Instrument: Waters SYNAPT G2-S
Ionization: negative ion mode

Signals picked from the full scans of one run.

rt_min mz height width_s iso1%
9.82 753.379 2.1e4 7 34
9.82 614.343 1.2e4 4 35
9.82 307.194 8.2e3 8 17
9.82 554.323 5.8e3 6 -
9.82 810.528 4.4e3 4 48
9.83 295.228 8.3e3 5 21
9.83 381.230 4.0e3 8 30
9.87 667.307 8.0e3 15 34
9.88 599.318 7.1e5 12 25
9.88 221.155 6.5e4 4 -
9.88 701.349 3.5e3 8 38
9.91 614.330 7.9e4 6 26
9.91 526.292 1.7e4 5 28
9.91 683.338 1.2e4 8 34
9.91 699.242 7.0e3 10 39
9.91 714.253 4.2e3 5 43
9.91 464.277 3.6e3 5 -
9.93 339.199 3.2e4 11 19
9.93 502.292 1.8e4 5 27
9.93 640.345 5.5e3 7 38
9.93 303.199 5.4e3 16 24
9.93 293.211 4.6e3 7 -
9.95 554.324 3.8e3 4 -
9.96 452.277 1.1e5 4 18
9.96 590.344 5.7e4 4 28
9.96 530.324 2.3e4 4 27
9.96 552.202 1.6e4 4 35
9.96 255.233 9.2e3 6 17
9.96 662.274 6.5e3 4 47
9.96 520.264 4.9e3 4 -
9.98 305.215 1.6e5 16 15
10.00 540.329 1.2e5 4 22
10.00 480.308 5.2e4 5 23
10.00 697.354 3.8e4 7 31
10.00 612.259 1.2e4 5 34
10.00 715.365 4.2e3 9 33
10.00 807.390 3.9e3 13 42
10.03 584.319 1.7e4 4 26
10.03 526.292 3.9e3 5 -
10.05 776.541 6.7e3 120 -
